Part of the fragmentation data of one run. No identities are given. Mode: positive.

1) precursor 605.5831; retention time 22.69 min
299.1901	72
300.1464	3
345.3020	4
346.2965	65
569.5604	5
570.5229	78
588.4959	100

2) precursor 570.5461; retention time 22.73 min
135.0508	7
137.0675	7
149.0981	7
207.2252	5
225.1682	50
254.2376	25
272.2457	100
299.2056	45
328.3700	17
496.4640	10

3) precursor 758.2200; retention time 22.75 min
149.0448	72
221.0844	55
225.0429	35
281.0509	99
299.0615	100
341.0179	73
344.9763	22
355.0698	54
359.0282	73
415.0364	68

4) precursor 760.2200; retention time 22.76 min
149.0448	100
221.0843	54
281.0509	84
283.0479	43
299.0614	84
341.0178	46
355.0697	44
359.0282	50
361.0265	45
417.0348	45

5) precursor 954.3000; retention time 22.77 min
163.0602	3
223.0637	6
237.0790	100
238.0795	25
239.0760	19
311.0968	5
312.0984	2
658.2238	2

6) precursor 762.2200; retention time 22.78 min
149.0449	88
184.0731	100
281.0508	53
282.0517	45
283.0481	72
299.0614	59
301.0589	71
343.0154	51
361.0259	56
417.0345	58

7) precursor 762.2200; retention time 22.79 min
281.0764	61
282.0704	47
283.0550	81
284.0086	26
431.1002	63
432.1368	34
433.0727	33
505.0928	100
506.0703	60
507.0967	90

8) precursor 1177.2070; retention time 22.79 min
745.0410	5
952.3686	6
953.1150	5
966.8752	17
1041.1615	38
1055.3358	6
1129.1947	46
1143.1416	100
1145.0842	18
1161.2324	15

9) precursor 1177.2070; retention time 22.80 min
952.0938	13
966.0246	28
1039.0791	15
1040.0491	48
1054.1329	11
1070.2123	7
1127.9890	59
1142.1100	100
1144.2103	9
1159.7424	23

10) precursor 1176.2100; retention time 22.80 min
951.0747	11
965.1353	12
978.0016	5
1038.9606	58
1053.0056	18
1069.0596	7
1127.0409	41
1141.0594	100
1143.1462	14
1159.3341	18

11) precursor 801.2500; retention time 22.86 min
184.0396	100
185.0146	18
186.1654	2
782.6956	16
783.7160	7

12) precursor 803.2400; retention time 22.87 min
184.0847	100
185.0910	8
186.1101	10
414.3598	4
661.6443	4
679.6258	11
759.6246	48
760.5833	21
784.7587	5
785.6675	5

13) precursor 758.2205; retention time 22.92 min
149.0448	79
184.0733	47
221.0845	54
225.0430	37
281.0510	100
299.0616	99
341.0179	72
355.0699	52
359.0282	74
415.0364	66

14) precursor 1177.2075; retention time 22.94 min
966.9546	21
1041.0406	38
1055.0938	17
1070.9972	24
1128.1544	14
1129.0953	56
1129.7278	16
1143.1190	57
1144.7239	34
1161.1179	100

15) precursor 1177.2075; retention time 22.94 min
966.1821	12
1039.3463	10
1040.2427	36
1054.1804	20
1070.3973	26
1127.4899	24
1128.3064	98
1142.0033	56
1144.1533	45
1160.2184	100

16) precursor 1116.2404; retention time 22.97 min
149.0448	5
250.2529	7
262.2527	100
263.2560	10
264.2686	33
280.2639	15
368.3895	5
452.1642	5
462.6540	4
615.6255	4

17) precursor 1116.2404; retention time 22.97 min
262.2075	18
612.5569	55
613.7119	23
630.6039	100
631.6500	26
954.8279	27
994.0924	68
1010.1635	40
1068.0691	50
1100.3126	18

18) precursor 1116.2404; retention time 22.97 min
149.0448	15
221.0850	10
237.0782	7
250.2529	11
262.2526	100
264.2683	42
280.2629	13
614.6286	7
630.6199	12
668.9592	8

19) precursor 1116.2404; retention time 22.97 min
612.6499	48
630.7115	59
905.2089	24
954.8380	29
979.0418	20
993.1304	100
1009.1672	63
1067.1511	62
1081.3291	17
1099.2715	46

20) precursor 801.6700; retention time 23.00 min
184.0506	100
185.0309	23
186.1028	5
782.8875	5
783.6883	18

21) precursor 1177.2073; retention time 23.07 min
788.5917	55
790.3863	25
1015.8403	27
1016.5555	25
1040.8413	29
1118.3208	29
1129.4308	77
1148.4657	49
1149.9749	30
1161.4137	100

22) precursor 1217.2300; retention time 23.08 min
499.3936	39
573.2551	54
670.8993	36
733.6128	29
847.8474	34
873.2923	100
934.0132	26
1040.2881	25
1129.1823	58
1154.1411	22

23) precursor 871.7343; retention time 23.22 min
104.1068	6
184.0732	100
185.0769	10
250.1194	12
268.1307	31
269.1342	7
284.1167	3
652.5731	3
696.4740	3
839.4278	3

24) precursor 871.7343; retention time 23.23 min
250.1612	13
268.1147	42
269.1730	18
688.5517	13
786.5794	7
787.5566	55
788.2307	9
812.3973	19
813.5886	100
871.7443	22

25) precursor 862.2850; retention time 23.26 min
207.0292	5
237.0574	100
311.0621	14
355.0309	9
371.0297	10
385.0774	6
429.1030	5
445.0762	7
459.1160	6
607.1461	5

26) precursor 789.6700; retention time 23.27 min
184.0937	100
185.0831	19
186.0978	4
770.7318	16
771.7224	10

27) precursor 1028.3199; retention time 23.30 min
163.0604	3
207.0684	3
223.0636	8
225.0432	2
237.0791	100
238.0797	23
239.0757	15
311.0977	5

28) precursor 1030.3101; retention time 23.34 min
223.0639	8
225.0585	3
237.0790	100
238.0797	42
239.0755	39
240.0762	6
311.0992	3
313.0964	3
571.6140	3
725.3876	4

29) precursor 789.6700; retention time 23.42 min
184.0087	100
185.0097	23
186.0046	6
770.7010	5
771.7454	20

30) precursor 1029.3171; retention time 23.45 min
207.0273	7
237.0791	100
238.0804	34
239.0762	27
568.7797	7
614.4451	6
619.1341	6
700.6746	6

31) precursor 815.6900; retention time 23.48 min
184.0098	100
185.0256	28
186.0316	11
797.6508	29

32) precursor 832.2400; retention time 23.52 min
149.0449	18
221.0846	33
225.0430	11
239.0952	13
281.0512	29
299.0618	28
341.0182	14
355.0700	100
359.0284	14
415.0368	23

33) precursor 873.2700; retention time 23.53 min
575.6378	5
577.8852	3
612.5045	3
690.0500	9
703.1057	4
788.8229	3
813.6638	100
814.6259	60
835.8578	8
843.8127	24

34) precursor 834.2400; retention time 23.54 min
149.0449	56
221.0844	64
225.0428	30
239.0949	24
281.0509	50
285.0098	28
299.0613	53
355.0699	100
356.0711	55
357.0677	73

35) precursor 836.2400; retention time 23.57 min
146.9818	12
149.0448	9
221.0841	8
355.0695	9
356.0708	8
357.0673	18
652.5997	100
653.6036	32
776.5922	33
777.5980	12

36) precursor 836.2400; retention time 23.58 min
282.9619	3
355.0098	9
356.0161	9
356.9900	20
358.0275	6
358.9950	4
652.5953	4
653.6817	3
776.5403	100
777.5426	54

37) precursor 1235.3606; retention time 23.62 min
341.0146	16
429.2297	30
431.1778	31
445.2729	16
765.1508	19
799.4322	15
828.8652	13
841.4334	23
1185.5769	12
1187.4995	100

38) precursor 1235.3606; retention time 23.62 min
429.0970	23
430.1837	22
503.1462	28
798.6326	19
822.9197	20
828.6848	22
829.6514	22
834.5819	46
913.6116	24
1186.1421	100

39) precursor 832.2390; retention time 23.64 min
149.0448	32
221.0844	46
225.0428	19
281.0509	39
285.0096	23
299.0613	41
341.0178	21
355.0697	100
359.0281	24
415.0361	25

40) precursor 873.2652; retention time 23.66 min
186.2398	8
572.5731	8
690.7610	11
732.6987	8
748.9238	21
772.9013	9
813.6674	100
814.8389	58
838.6920	12
844.7822	10

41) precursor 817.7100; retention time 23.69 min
183.9939	100
185.0100	28
186.0113	11
799.7213	13

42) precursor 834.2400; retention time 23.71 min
149.0448	8
184.0733	100
221.0845	17
225.0429	7
281.0515	11
299.0615	10
355.0697	32
356.0712	15
357.0681	20
417.0340	7

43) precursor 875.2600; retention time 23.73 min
146.9820	18
180.8248	6
184.0732	100
202.0677	6
470.5381	8
597.6506	6
599.8280	6
659.3382	6
815.5953	16
816.6019	8

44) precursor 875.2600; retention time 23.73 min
184.1254	8
550.4054	2
691.6799	4
692.7302	5
815.7049	100
816.6563	65
845.4430	7
856.7885	3
857.8519	4

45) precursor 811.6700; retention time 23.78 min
146.9818	12
184.0733	78
185.0772	3
606.6200	2
627.5886	9
628.5994	63
751.5798	10
752.5928	100
811.6669	26

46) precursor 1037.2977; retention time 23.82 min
402.2094	12
403.4254	4
426.3015	6
430.3538	9
487.3359	5
727.5218	43
728.4982	17
755.5906	100
756.6393	49
933.2249	5

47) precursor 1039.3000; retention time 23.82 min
402.2587	26
432.0082	41
728.9152	37
729.7578	58
731.4194	38
757.5812	100
758.4753	41
824.6742	35
995.7805	26
1022.6769	43

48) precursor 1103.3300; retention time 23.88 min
163.0604	6
207.0683	4
223.0638	9
225.0449	3
237.0790	100
238.0796	37
239.0754	20
240.0770	4
311.0971	4
312.0977	3

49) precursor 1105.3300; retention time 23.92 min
149.0443	4
163.0601	6
223.0639	10
225.0583	5
237.0791	100
238.0798	47
239.0756	50
240.0769	11
311.0974	4
313.0937	4

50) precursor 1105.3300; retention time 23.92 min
237.0568	3
834.2705	2
1042.2335	2
1055.1239	10
1056.2748	100

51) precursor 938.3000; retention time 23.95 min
149.0443	3
221.0844	3
223.0640	6
225.0437	2
237.0793	100
238.0797	25
239.0759	21
311.0983	5

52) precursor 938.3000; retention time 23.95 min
206.9209	5
237.0473	100
238.1288	32
239.0758	23
311.0787	13
312.1536	5
355.1265	8
371.1210	8
385.2044	6
609.0687	5

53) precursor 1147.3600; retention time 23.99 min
765.8153	76
811.8457	72
827.1202	94
890.8095	51
1059.1426	78
1061.6112	54
1062.9221	100
1087.8302	53
1102.8704	70
1114.1785	85

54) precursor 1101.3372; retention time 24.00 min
163.0609	3
167.0509	2
223.0635	10
224.0667	2
225.0466	2
237.0793	100
238.0797	25
239.0756	14
311.0986	7
668.1582	3

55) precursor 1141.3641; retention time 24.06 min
821.0001	35
821.7573	39
824.8453	41
850.0698	27
900.7753	100
901.7944	84
977.2236	30
991.7664	29
1102.7129	34
1123.1110	28

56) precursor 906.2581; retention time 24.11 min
149.0449	47
184.0733	36
221.0845	64
225.0429	41
281.0511	46
299.0616	42
341.0179	68
355.0699	100
359.0283	72
429.0890	34

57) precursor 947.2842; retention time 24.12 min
560.3577	31
708.8500	48
823.6835	48
850.5959	100
864.5875	31
887.7065	96
896.3824	31
911.9174	51
929.7136	33
931.6311	56

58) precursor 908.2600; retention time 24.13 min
149.0449	74
221.0845	90
225.0429	58
281.0508	49
299.0616	51
341.0178	69
355.0698	100
356.0707	49
357.0681	52
359.0283	73

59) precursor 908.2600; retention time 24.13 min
281.0513	10
341.0022	22
342.0048	11
342.9821	13
355.0707	57
356.0767	27
357.0607	36
429.1039	100
430.1061	64
431.0718	96

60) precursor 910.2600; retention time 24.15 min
149.0447	75
221.0842	91
225.0429	66
281.0506	44
343.0160	66
355.0701	69
356.0698	52
357.0678	100
359.0291	46
361.0260	70

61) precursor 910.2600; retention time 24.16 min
343.1110	17
355.0714	24
356.0967	22
357.0874	42
359.0768	17
429.0986	39
430.1289	51
431.1127	100
432.1058	47
433.1127	35

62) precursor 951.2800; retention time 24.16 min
415.0943	24
529.4485	34
548.5158	31
575.4417	24
863.3372	63
866.6704	100
891.6671	89
892.5728	60
899.7131	37
912.9803	28

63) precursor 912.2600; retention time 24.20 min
356.0429	11
357.0447	24
358.0807	15
359.0479	15
430.0770	17
431.0889	40
432.0941	33
433.0684	42
434.0743	12
912.2591	100

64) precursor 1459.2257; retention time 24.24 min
1161.5809	11
1235.0836	15
1249.0658	29
1322.8800	54
1336.9846	39
1353.3007	27
1370.0829	17
1411.1313	100
1425.1897	24
1427.1356	33

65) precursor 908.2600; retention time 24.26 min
149.0447	77
221.0842	86
225.0428	55
281.0502	51
299.0610	58
341.0173	76
355.0694	100
356.0699	46
357.0672	60
359.0280	74

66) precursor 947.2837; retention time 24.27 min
467.5247	15
708.5938	19
806.7202	11
815.7540	100
835.7728	12
837.8096	26
852.8391	32
864.8261	42
887.6853	36
903.5528	13

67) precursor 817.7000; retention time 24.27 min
184.0576	100
185.0244	27
186.0381	10
799.6766	26

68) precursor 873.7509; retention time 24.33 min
268.1847	24
269.1485	17
635.4407	22
722.5968	16
789.7405	24
814.4018	28
815.6415	100
837.5278	18
855.7081	46
873.7468	37

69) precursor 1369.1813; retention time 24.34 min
1160.9573	5
1174.9963	3
1247.9222	3
1248.9781	26
1336.9508	100
1337.8800	4
1353.0649	10

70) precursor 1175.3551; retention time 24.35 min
223.0637	10
237.0792	100
238.0800	15
239.0751	13
244.2311	5
284.7876	6
334.7873	5
674.9321	7
678.2775	6
1063.7738	6

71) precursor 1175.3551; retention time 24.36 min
145.1280	3
149.0446	3
207.0669	3
223.0642	11
237.0792	100
238.0796	21
311.0992	4
603.9318	3
606.9247	3
1080.9200	3

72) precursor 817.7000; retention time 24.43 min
184.0410	100
185.0604	31
186.0449	9
799.6767	28

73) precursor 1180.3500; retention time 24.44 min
907.3385	2
908.3459	2
909.3297	3
1129.1962	3
1130.5282	17
1131.2837	71
1180.3497	100

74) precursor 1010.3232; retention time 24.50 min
237.0690	100
311.0948	18
355.0961	15
371.0681	12
385.0880	5
429.2206	10
445.1673	7
459.1696	7
533.1305	6
607.1865	9

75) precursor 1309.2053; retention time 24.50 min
1100.9978	8
1115.0725	5
1188.1619	6
1189.0286	30
1277.0121	100
1277.7585	3
1292.4915	3
1293.1680	14

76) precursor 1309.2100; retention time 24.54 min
1026.1051	3
1100.0626	14
1114.1412	8
1187.3878	7
1188.0896	40
1202.2065	2
1276.0885	100
1276.7983	2
1291.0997	2
1292.1414	30

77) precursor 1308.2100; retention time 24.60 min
1011.0396	2
1025.0393	6
1098.9558	16
1112.5111	2
1113.1117	7
1187.0066	61
1201.1700	4
1275.0828	100
1275.8615	3
1291.0973	35

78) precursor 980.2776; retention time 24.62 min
149.0448	82
221.0844	99
225.0428	67
239.0950	38
281.0509	99
299.0615	100
341.0179	88
355.0698	94
359.0281	84
415.0363	52

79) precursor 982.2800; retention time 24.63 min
149.0448	100
221.0842	100
225.0425	62
239.0948	34
281.0508	81
299.0616	88
341.0174	70
355.0700	64
359.0280	78
360.0285	35

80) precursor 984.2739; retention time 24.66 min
281.0148	47
282.0237	40
357.1437	56
429.1314	47
430.0821	53
431.0576	100
432.1320	43
504.0760	39
505.1652	68
506.1367	39

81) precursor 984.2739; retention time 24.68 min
281.0441	38
283.0229	61
357.0453	44
430.1150	36
431.0556	100
432.0775	64
433.0592	69
505.0927	57
506.1080	56
507.0938	74

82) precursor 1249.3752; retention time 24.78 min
116.0930	4
116.9014	4
163.0603	4
223.0636	13
225.0413	4
237.0792	100
238.0792	17
239.0769	9
311.0959	4
737.6791	4

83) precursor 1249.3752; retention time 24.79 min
152.9098	3
163.0600	4
207.0699	4
221.0826	4
223.0633	11
225.0440	5
237.0791	100
238.0797	17
311.0989	4
690.1513	3

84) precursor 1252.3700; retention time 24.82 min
979.4157	3
981.3453	5
1189.3367	3
1202.7363	26
1203.3959	100

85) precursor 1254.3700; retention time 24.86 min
981.3560	3
982.3393	3
983.3212	4
1203.2090	3
1204.5811	26
1205.2924	100

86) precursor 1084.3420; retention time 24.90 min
237.0498	100
311.0646	25
355.1216	14
371.0645	12
385.0862	10
429.0447	10
445.0983	9
459.0917	9
607.2029	8
681.2247	7

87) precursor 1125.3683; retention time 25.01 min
772.5227	28
809.6463	27
903.7944	36
986.5970	28
1039.0605	26
1041.8372	62
1044.7368	64
1081.0504	28
1090.0448	26
1108.2836	100

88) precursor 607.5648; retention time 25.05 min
137.0818	2
151.0923	2
165.1203	1
193.1155	1
249.2874	4
267.1685	21
323.3047	1
325.3541	1
551.3191	2
607.5716	100

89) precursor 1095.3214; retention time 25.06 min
840.8588	45
1006.5433	45
1011.7094	39
1013.8215	67
1014.8495	48
1036.1173	58
1037.0536	100
1037.9285	94
1078.0881	94
1079.0205	49

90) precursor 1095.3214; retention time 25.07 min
785.4025	75
813.6746	36
1010.7546	59
1012.6216	50
1034.8550	30
1035.6788	94
1036.7583	40
1075.9880	36
1077.2452	100
1078.0449	64

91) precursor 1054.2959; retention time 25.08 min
149.0448	72
221.0844	79
225.0427	55
281.0509	68
285.0095	40
299.0615	67
341.0185	44
355.0698	100
356.0705	43
359.0283	46

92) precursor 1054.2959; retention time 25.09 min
149.0448	61
221.0844	75
225.0428	51
281.0509	70
285.0095	38
299.0614	67
341.0179	51
355.0697	100
359.0282	51
415.0365	35

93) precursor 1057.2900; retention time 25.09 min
149.0447	100
221.0841	89
225.0427	65
239.0949	45
281.0507	67
299.0613	67
355.0692	76
356.0700	60
357.0667	45
359.0277	43

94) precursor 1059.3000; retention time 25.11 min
149.0448	100
221.0844	86
225.0434	55
281.0511	50
283.0482	51
299.0622	52
301.0587	49
355.0698	61
356.0703	52
357.0684	73

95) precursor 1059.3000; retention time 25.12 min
281.0131	32
283.0294	32
355.0684	71
356.0561	64
357.0515	100
358.0584	52
431.0685	48
432.0492	33
505.1409	32
506.1027	34

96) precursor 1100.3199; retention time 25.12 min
696.6181	39
726.7071	27
756.8221	27
790.4652	46
1001.8162	38
1040.8802	33
1041.7965	54
1051.2581	100
1073.3672	33
1082.7908	48

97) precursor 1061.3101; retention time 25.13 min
283.0673	30
355.0892	35
356.0781	41
357.0797	100
358.0919	73
359.0936	62
431.1469	44
432.1662	38
506.1165	28
507.1248	33

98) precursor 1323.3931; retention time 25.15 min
207.0718	5
223.0644	12
237.0793	100
238.0796	17
239.0766	10
311.0967	6
383.9059	4
389.4798	4
601.2068	4
833.1517	4

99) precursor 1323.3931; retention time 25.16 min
149.0452	5
192.9265	4
223.0638	14
225.0407	7
237.0791	100
238.0795	15
311.0994	6
369.9695	4
483.7957	4
716.4825	5

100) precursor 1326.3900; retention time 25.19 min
163.0602	5
223.0636	13
225.0452	4
237.0789	100
238.0800	31
239.0754	25
240.0741	4
345.9708	4
716.0910	4
1057.9335	4

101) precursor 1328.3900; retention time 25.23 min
237.0791	100
238.0806	43
239.0757	37
367.1303	11
409.7755	12
557.9981	11
826.4166	11
1168.1951	12
1310.2660	11
1313.3096	13

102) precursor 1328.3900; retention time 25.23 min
1054.4407	1
1057.2616	2
1265.2441	1
1278.3901	13
1279.2965	57
1328.3763	100

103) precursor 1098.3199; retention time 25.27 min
339.1701	25
671.3506	25
930.8133	29
1013.5654	53
1038.7159	100
1039.8448	38
1055.4053	34
1079.9838	81
1080.6311	25
1081.5165	33

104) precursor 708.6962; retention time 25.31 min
339.3611	3
341.2117	4
411.4836	4
435.4570	4
632.6635	74
650.5950	100
652.1042	3
654.7837	3
690.7902	8
691.6367	11

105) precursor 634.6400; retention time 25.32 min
252.2687	10
253.2719	13
264.2687	74
265.2720	100
266.2748	27
282.2790	16
283.2826	24
284.2847	7
368.3886	8
616.6371	18

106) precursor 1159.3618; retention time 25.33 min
237.0451	100
238.0383	39
311.1321	44
312.0581	17
356.0449	18
371.0887	36
429.1694	14
445.1243	18
503.1845	15
831.1100	20

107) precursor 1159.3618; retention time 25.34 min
237.0307	100
238.0912	35
311.0923	47
312.0953	25
355.0735	32
356.2146	43
504.3144	19
904.2518	27
978.2909	24
1052.2517	19

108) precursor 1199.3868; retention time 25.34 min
852.0214	68
866.8193	59
1058.0654	59
1095.7645	55
1096.3693	67
1112.2124	56
1140.7800	86
1151.3351	96
1182.1613	63
1191.3127	100

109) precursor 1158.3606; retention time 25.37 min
237.0525	100
311.1680	48
355.1621	30
371.2095	26
429.1838	31
445.1282	21
607.2454	19
681.3462	21
977.2182	22
1126.5338	19

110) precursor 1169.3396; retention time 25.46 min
544.7088	38
741.5585	38
751.3524	37
835.3837	100
848.7808	41
895.9900	38
1087.4758	64
1132.5472	47
1152.1589	96
1162.4388	77

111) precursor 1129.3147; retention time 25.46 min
149.0447	90
221.0843	100
225.0428	76
239.0947	40
281.0508	73
285.0092	55
299.0614	74
341.0176	65
355.0697	83
359.0278	64

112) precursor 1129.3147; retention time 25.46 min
149.0448	86
221.0845	100
225.0430	83
239.0951	44
281.0510	75
285.0096	56
299.0616	79
341.0179	72
355.0699	96
359.0284	70

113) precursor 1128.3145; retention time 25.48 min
149.0447	73
221.0843	92
225.0427	69
239.0947	37
281.0508	74
285.0092	50
299.0614	80
341.0177	78
355.0696	100
359.0280	81

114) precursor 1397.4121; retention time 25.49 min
149.0445	4
163.0604	6
221.0835	4
223.0631	16
225.0412	4
237.0790	100
238.0798	15
239.0756	9
311.0985	4
521.2961	4

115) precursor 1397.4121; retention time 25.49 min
207.0316	3
223.0640	12
225.0437	4
237.0792	100
238.0793	16
311.0980	4
364.1813	3
549.4664	3
574.3966	3
674.9249	3

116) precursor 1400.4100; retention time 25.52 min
1127.5465	2
1128.2147	3
1129.2958	7
1337.4723	3
1349.6630	2
1350.8733	60
1351.5095	100

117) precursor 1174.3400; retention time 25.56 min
237.0005	13
325.0460	19
1113.9108	10
1116.6669	100
1125.4763	49
1156.2742	47

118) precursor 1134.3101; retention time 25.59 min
149.0449	100
221.0843	76
223.0808	45
225.0433	61
281.0509	50
283.0485	50
299.0614	55
301.0591	47
357.0681	69
361.0267	52

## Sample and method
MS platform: LTQ Velos ETD
Preparation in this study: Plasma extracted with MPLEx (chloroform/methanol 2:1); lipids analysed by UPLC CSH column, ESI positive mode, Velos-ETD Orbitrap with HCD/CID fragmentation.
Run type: pooled QC
Method: LC-MS/MS lipidomics, positive mode
Study: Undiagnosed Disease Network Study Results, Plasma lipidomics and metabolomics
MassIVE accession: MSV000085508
